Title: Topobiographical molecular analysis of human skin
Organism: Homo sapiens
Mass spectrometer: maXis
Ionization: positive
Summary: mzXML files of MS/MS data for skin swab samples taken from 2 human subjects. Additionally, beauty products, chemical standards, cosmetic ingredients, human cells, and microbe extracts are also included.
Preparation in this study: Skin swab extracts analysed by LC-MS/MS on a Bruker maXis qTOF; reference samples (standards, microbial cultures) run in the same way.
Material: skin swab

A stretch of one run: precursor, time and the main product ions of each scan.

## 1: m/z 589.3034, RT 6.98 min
mz: 589.2966, int: 100
mz: 469.3400, int: 7
mz: 282.1271, int: 3
mz: 511.4414, int: 3
mz: 377.2657, int: 3
mz: 509.3465, int: 3
mz: 337.0980, int: 3
mz: 485.3424, int: 3
mz: 142.9387, int: 3
mz: 528.3406, int: 3
mz: 281.1104, int: 3
mz: 286.1664, int: 3
mz: 477.9386, int: 3
mz: 570.3870, int: 3
mz: 151.0386, int: 2
mz: 470.3570, int: 2
mz: 486.3625, int: 2
mz: 241.1040, int: 2
mz: 303.1864, int: 2
mz: 169.1312, int: 2
mz: 371.2968, int: 2
mz: 510.4401, int: 2
mz: 159.9838, int: 2
mz: 196.0228, int: 2
mz: 363.4196, int: 2
mz: 380.3088, int: 2
mz: 383.3182, int: 2
mz: 119.0113, int: 2
mz: 277.1576, int: 2
mz: 371.9323, int: 2
mz: 257.8806, int: 2
mz: 309.2452, int: 2
mz: 397.3043, int: 2
mz: 503.0927, int: 2
mz: 155.9508, int: 2
mz: 239.0811, int: 2

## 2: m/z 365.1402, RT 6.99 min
mz: 251.0426, int: 100
mz: 140.0017, int: 41
mz: 107.0229, int: 39
mz: 243.0951, int: 36
mz: 263.1239, int: 34
mz: 303.1415, int: 34
mz: 347.2714, int: 32
mz: 362.2343, int: 32

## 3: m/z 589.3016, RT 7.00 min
mz: 589.2949, int: 100
mz: 510.4284, int: 10
mz: 469.3459, int: 8
mz: 511.4395, int: 7
mz: 509.3983, int: 7
mz: 551.3670, int: 7
mz: 587.3731, int: 6
mz: 337.0991, int: 6
mz: 197.8896, int: 5
mz: 407.2735, int: 5
mz: 312.2067, int: 5
mz: 586.4338, int: 5
mz: 587.4232, int: 5
mz: 157.1274, int: 5
mz: 171.1099, int: 5
mz: 325.8601, int: 5
mz: 240.1049, int: 5
mz: 376.2508, int: 5
mz: 429.2364, int: 5
mz: 211.0448, int: 4
mz: 249.1503, int: 4
mz: 362.9158, int: 4
mz: 382.2793, int: 4
mz: 527.0995, int: 4
mz: 189.9578, int: 4
mz: 237.0647, int: 4
mz: 290.2031, int: 4
mz: 327.2021, int: 4
mz: 425.3363, int: 4
mz: 142.9381, int: 4
mz: 151.0306, int: 4
mz: 177.1137, int: 4
mz: 311.2532, int: 4
mz: 551.4253, int: 4
mz: 509.3342, int: 3
mz: 511.3973, int: 3

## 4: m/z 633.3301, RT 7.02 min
mz: 633.3237, int: 100
mz: 622.9266, int: 19
mz: 630.2409, int: 14
mz: 287.1461, int: 14
mz: 623.4279, int: 14
mz: 513.3701, int: 12
mz: 631.2440, int: 12
mz: 629.2388, int: 10
mz: 286.7184, int: 9
mz: 298.1654, int: 8
mz: 349.7844, int: 8
mz: 350.7742, int: 8
mz: 232.1225, int: 8
mz: 299.1687, int: 8
mz: 562.7447, int: 8
mz: 133.0870, int: 7
mz: 142.9416, int: 7
mz: 166.0941, int: 7
mz: 230.1553, int: 7
mz: 434.0560, int: 7
mz: 626.0161, int: 7
mz: 173.0738, int: 7
mz: 239.0765, int: 7
mz: 283.1091, int: 7
mz: 365.1350, int: 7
mz: 486.3426, int: 7
mz: 510.4274, int: 7
mz: 613.3535, int: 7
mz: 117.0953, int: 7
mz: 144.9280, int: 7
mz: 596.2532, int: 7
mz: 614.4300, int: 7
mz: 553.4335, int: 6
mz: 623.9438, int: 6
mz: 625.3989, int: 6
mz: 631.4584, int: 6

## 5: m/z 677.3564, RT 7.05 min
mz: 677.3511, int: 100
mz: 557.3978, int: 57
mz: 365.1388, int: 31
mz: 337.1020, int: 29
mz: 558.4026, int: 12
mz: 239.0867, int: 12
mz: 124.0811, int: 10
mz: 243.1103, int: 10
mz: 413.0563, int: 9
mz: 187.0973, int: 8
mz: 366.1392, int: 8
mz: 613.3669, int: 8
mz: 121.0984, int: 8
mz: 287.1768, int: 8
mz: 354.1477, int: 8
mz: 374.9067, int: 8
mz: 391.1588, int: 8
mz: 574.3933, int: 8
mz: 673.5470, int: 8
mz: 122.1048, int: 8
mz: 181.1221, int: 8
mz: 303.1438, int: 8
mz: 337.1508, int: 8
mz: 338.0924, int: 8
mz: 377.2554, int: 8
mz: 301.2671, int: 7
mz: 485.3616, int: 7
mz: 495.1519, int: 7
mz: 598.4505, int: 7
mz: 650.2489, int: 7
mz: 221.0739, int: 7
mz: 575.3904, int: 7
mz: 133.0829, int: 6
mz: 333.2301, int: 6
mz: 265.0991, int: 5
mz: 576.4177, int: 5

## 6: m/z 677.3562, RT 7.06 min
mz: 677.3531, int: 100
mz: 365.1336, int: 16
mz: 337.1044, int: 16
mz: 557.4013, int: 13
mz: 558.3998, int: 9
mz: 597.4616, int: 8
mz: 675.4697, int: 8
mz: 598.3923, int: 7
mz: 598.4612, int: 7
mz: 283.1113, int: 5
mz: 333.2330, int: 5
mz: 164.1044, int: 5
mz: 559.4105, int: 5
mz: 626.4053, int: 5
mz: 265.1635, int: 5
mz: 135.0755, int: 5
mz: 489.7826, int: 5
mz: 119.9765, int: 4
mz: 284.2700, int: 4
mz: 267.1095, int: 4
mz: 377.2820, int: 4
mz: 515.3641, int: 4
mz: 629.3795, int: 4
mz: 673.5132, int: 4
mz: 265.0965, int: 4
mz: 634.5425, int: 4
mz: 117.0891, int: 4
mz: 257.1346, int: 4
mz: 338.1043, int: 4
mz: 575.4113, int: 4
mz: 618.5877, int: 4
mz: 626.9150, int: 4
mz: 107.0068, int: 4
mz: 309.1323, int: 4
mz: 337.2751, int: 4
mz: 351.2143, int: 4

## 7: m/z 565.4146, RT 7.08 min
mz: 565.4094, int: 100
mz: 556.8930, int: 14
mz: 557.4032, int: 10
mz: 318.2006, int: 8
mz: 559.8626, int: 8
mz: 337.1110, int: 7
mz: 519.3354, int: 7
mz: 553.0012, int: 6
mz: 433.7012, int: 6
mz: 514.3755, int: 6
mz: 135.1031, int: 6
mz: 516.8543, int: 5
mz: 527.8734, int: 5
mz: 257.1950, int: 5
mz: 107.9631, int: 5
mz: 375.2030, int: 5
mz: 472.1328, int: 5
mz: 507.3701, int: 5
mz: 517.1210, int: 5
mz: 560.3724, int: 5
mz: 324.2332, int: 5
mz: 479.2250, int: 5
mz: 515.3665, int: 5
mz: 561.8353, int: 5
mz: 146.0937, int: 4
mz: 249.1475, int: 4
mz: 285.2773, int: 4
mz: 458.7889, int: 4
mz: 459.3725, int: 4
mz: 559.3785, int: 4
mz: 560.2718, int: 4
mz: 556.4510, int: 4
mz: 133.0910, int: 4
mz: 221.1474, int: 4
mz: 377.2175, int: 4
mz: 557.9005, int: 4

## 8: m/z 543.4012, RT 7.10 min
mz: 543.3952, int: 100
mz: 534.8807, int: 60
mz: 535.3845, int: 30
mz: 535.8865, int: 23
mz: 537.3665, int: 20
mz: 492.8578, int: 17
mz: 494.8265, int: 15
mz: 492.3611, int: 13
mz: 537.8657, int: 13
mz: 177.1995, int: 12
mz: 407.2979, int: 11
mz: 541.4551, int: 10
mz: 281.1107, int: 10
mz: 541.8987, int: 10
mz: 263.0275, int: 9
mz: 443.3099, int: 9
mz: 252.1597, int: 9
mz: 500.0344, int: 9
mz: 500.9862, int: 9
mz: 506.3539, int: 9
mz: 540.4543, int: 9
mz: 131.0710, int: 8
mz: 195.1139, int: 8
mz: 221.1331, int: 8
mz: 320.1790, int: 8
mz: 243.1492, int: 8
mz: 285.2762, int: 8
mz: 298.1691, int: 8
mz: 415.2869, int: 8
mz: 493.3618, int: 8
mz: 113.0963, int: 8
mz: 422.2180, int: 8
mz: 425.8248, int: 8
mz: 440.1884, int: 8
mz: 476.1719, int: 8
mz: 493.8517, int: 8

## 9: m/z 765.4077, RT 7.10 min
mz: 765.4044, int: 100
mz: 645.4580, int: 21
mz: 646.4507, int: 19
mz: 665.4677, int: 12
mz: 647.4462, int: 12
mz: 319.2263, int: 11
mz: 141.1570, int: 11
mz: 174.9307, int: 11
mz: 338.1186, int: 10
mz: 209.0856, int: 9
mz: 261.1124, int: 9
mz: 295.1864, int: 9
mz: 235.1220, int: 9
mz: 635.1830, int: 9
mz: 663.4648, int: 9
mz: 685.4946, int: 9
mz: 700.2502, int: 9
mz: 444.7930, int: 9
mz: 142.9365, int: 8
mz: 188.0093, int: 8
mz: 323.2458, int: 8
mz: 427.2115, int: 8
mz: 540.3110, int: 8
mz: 365.1368, int: 7
mz: 664.4677, int: 7
mz: 686.5214, int: 7

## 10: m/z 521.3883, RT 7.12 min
mz: 521.3822, int: 100
mz: 512.8721, int: 97
mz: 515.3495, int: 43
mz: 513.3704, int: 41
mz: 513.8826, int: 26
mz: 470.3481, int: 17
mz: 439.2255, int: 11
mz: 475.3035, int: 11
mz: 515.8523, int: 10
mz: 177.1084, int: 10
mz: 414.7520, int: 10
mz: 141.1145, int: 9
mz: 470.8248, int: 9
mz: 417.2512, int: 9
mz: 417.5128, int: 8
mz: 504.3625, int: 8
mz: 188.1102, int: 8
mz: 282.9639, int: 8
mz: 328.2623, int: 8
mz: 472.8153, int: 8
mz: 473.3234, int: 8
mz: 512.3892, int: 8
mz: 102.0649, int: 7
mz: 352.2543, int: 7
mz: 457.1976, int: 7
mz: 505.3435, int: 7
mz: 514.8719, int: 7
mz: 199.9705, int: 7
mz: 221.1332, int: 7
mz: 327.7618, int: 7
mz: 437.8265, int: 7
mz: 439.1711, int: 7
mz: 365.1311, int: 7
mz: 464.3374, int: 7
mz: 480.1805, int: 7
mz: 493.3173, int: 7

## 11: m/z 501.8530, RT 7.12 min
mz: 501.8459, int: 100
mz: 490.8539, int: 84
mz: 499.3715, int: 67
mz: 493.3375, int: 34
mz: 499.8732, int: 32
mz: 491.3584, int: 29
mz: 491.8639, int: 29
mz: 450.8234, int: 20
mz: 494.3321, int: 20
mz: 359.2487, int: 19
mz: 221.1380, int: 18
mz: 493.8371, int: 18
mz: 133.0882, int: 18
mz: 421.1904, int: 18
mz: 500.3191, int: 17
mz: 333.2303, int: 14
mz: 422.2064, int: 14
mz: 439.2054, int: 13
mz: 392.7435, int: 13
mz: 285.2823, int: 12
mz: 365.2835, int: 12
mz: 210.1247, int: 11
mz: 442.3394, int: 11
mz: 494.4175, int: 10
mz: 107.9693, int: 10
mz: 219.1362, int: 10
mz: 453.8030, int: 10
mz: 373.2108, int: 10
mz: 416.9442, int: 10
mz: 438.3093, int: 10
mz: 230.1489, int: 9
mz: 240.1113, int: 9
mz: 298.1623, int: 9
mz: 349.7657, int: 9
mz: 482.3373, int: 9
mz: 117.0881, int: 9

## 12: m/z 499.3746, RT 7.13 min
mz: 499.3693, int: 100
mz: 490.8578, int: 74
mz: 491.3586, int: 25
mz: 493.3370, int: 20
mz: 491.8629, int: 13
mz: 133.0830, int: 12
mz: 493.8310, int: 11
mz: 482.8460, int: 10
mz: 497.3581, int: 10
mz: 439.2039, int: 9
mz: 395.2255, int: 8
mz: 421.1899, int: 8
mz: 492.3565, int: 7
mz: 414.2812, int: 7
mz: 406.2635, int: 6
mz: 482.3372, int: 6
mz: 197.2315, int: 6
mz: 393.2579, int: 6
mz: 447.8214, int: 6
mz: 221.1393, int: 5
mz: 448.3373, int: 5
mz: 188.1047, int: 5
mz: 218.1014, int: 5
mz: 494.3423, int: 5
mz: 494.8138, int: 5
mz: 394.2988, int: 5
mz: 199.1251, int: 5
mz: 320.1648, int: 5
mz: 392.7469, int: 5
mz: 441.2594, int: 5
mz: 124.0798, int: 5
mz: 210.1103, int: 5
mz: 385.1924, int: 5
mz: 456.8320, int: 4
mz: 489.5137, int: 4
mz: 494.5368, int: 4
